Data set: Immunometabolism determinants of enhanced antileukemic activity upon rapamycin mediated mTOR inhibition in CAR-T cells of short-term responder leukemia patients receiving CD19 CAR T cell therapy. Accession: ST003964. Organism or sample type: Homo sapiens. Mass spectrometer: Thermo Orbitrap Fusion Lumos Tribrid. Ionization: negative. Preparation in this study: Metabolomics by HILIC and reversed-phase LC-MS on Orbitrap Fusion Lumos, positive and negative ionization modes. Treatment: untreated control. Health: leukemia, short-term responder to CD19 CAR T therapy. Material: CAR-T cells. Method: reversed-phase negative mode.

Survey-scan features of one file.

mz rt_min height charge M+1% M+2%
301.0481 12.55 2.3e5 - - -
595.0220 12.55 1.2e5 - - -
631.0228 12.55 1.1e5 - - -
579.3013 12.55 8.7e4 - - -
359.1710 12.56 2.0e5 - - -
287.2227 12.57 4.3e5 - - -
256.1918 12.58 3.2e5 - - -
213.1495 12.58 2.1e5 - - -
231.0251 12.58 1.3e5 - - -
162.9988 12.58 1.1e5 - - -
197.0031 12.59 6.4e5 - - -
269.1393 12.59 3.7e5 - - -
169.0082 12.59 2.7e5 - - -
292.0108 12.59 1.6e5 - - -
286.9762 12.59 1.5e5 - - -
202.9937 12.60 6.8e5 - - -
271.0008 12.60 6.1e5 - - -
212.9973 12.60 3.7e5 - - -
306.0265 12.60 1.2e5 - - -
341.1605 12.60 1.2e5 - - -
339.1809 12.60 1.2e5 - - -
210.9825 12.60 1.2e5 - - -
366.9835 12.60 1.1e5 - - -
129.0557 12.60 1.1e5 - - -
245.0217 12.60 1.1e5 - - -
166.9931 12.61 2.6e5 - - -
525.0389 12.61 1.1e5 - - -
199.1340 12.62 3.3e5 - - -
221.0819 12.62 2.6e5 - - -
186.9988 12.63 7.5e5 - - -
260.9796 12.63 2.9e5 - - -
333.1351 12.63 1.1e5 - - -
207.0052 12.65 4.6e5 - - -
269.0218 12.65 4.3e5 - - -
335.0334 12.65 3.8e5 - - -
211.0187 12.65 2.5e5 - - -
329.0430 12.65 1.5e5 - - -
489.2704 12.65 1.4e5 - - -
333.1555 12.65 1.2e5 - - -
422.9907 12.65 1.2e5 - - -
541.0135 12.65 1.2e5 - - -
589.0131 12.65 1.1e5 - - -
555.0291 12.65 1.1e5 - - -
244.1635 12.65 1.0e5 - - -
284.9802 12.66 3.2e5 - - -
197.1547 12.66 1.2e5 - - -
284.0044 12.66 1.1e5 - - -
173.1183 12.67 3.3e5 - - -
217.0093 12.67 2.4e5 - - -
523.0025 12.67 1.3e5 - - -
340.0117 12.67 1.3e5 - - -
491.0349 12.67 1.2e5 - - -
215.0133 12.67 1.2e5 - - -
551.0161 12.67 1.1e5 - - -
364.9866 12.67 1.1e5 - - -
194.9243 12.68 1.2e5 - - -
447.0477 12.68 1.2e5 - - -
453.0387 12.68 1.2e5 - - -
262.9946 12.70 7.5e5 - - -
251.0925 12.70 5.7e5 - - -
249.0157 12.70 3.7e5 - - -
248.9792 12.70 3.0e5 - - -
237.0157 12.70 2.7e5 - - -
279.0258 12.70 1.7e5 - - -
227.1289 12.71 6.4e5 - - -
493.2651 12.71 1.3e5 - - -
178.9931 12.72 3.7e5 - - -
315.1814 12.72 2.6e5 - - -
181.0083 12.72 1.6e5 - - -
283.1548 12.72 1.6e5 - - -
245.1030 12.72 1.1e5 - - -
297.0472 12.73 5.7e5 - - -
325.2021 12.73 4.1e5 - - -
307.1558 12.73 1.7e5 - - -
157.0507 12.73 1.5e5 - - -
309.1714 12.73 1.3e5 - - -
577.0319 12.73 1.2e5 - - -
343.0195 12.74 6.0e5 - - -
292.9863 12.74 5.3e5 - - -
299.0325 12.74 2.1e5 - - -
239.0137 12.74 2.1e5 - - -
201.0145 12.74 1.6e5 - - -
311.0326 12.74 1.4e5 - - -
409.0503 12.75 1.6e5 - - -
388.9867 12.75 1.2e5 - - -
162.9989 12.76 2.3e5 - - -
447.2235 12.76 1.3e5 - - -
319.0387 12.77 5.4e5 - - -
289.0283 12.77 3.0e5 - - -
549.0193 12.77 1.3e5 - - -
298.0011 12.77 1.2e5 - - -
349.0491 12.78 1.5e5 - - -
269.1757 12.79 2.3e5 - - -
551.0162 12.79 1.5e5 - - -
198.9824 12.79 1.4e5 - - -
561.0188 12.79 1.3e5 - - -
287.1863 12.79 1.3e5 - - -
441.0568 12.79 1.2e5 - - -
285.0165 12.80 4.7e5 - - -
275.0129 12.80 3.3e5 - - -
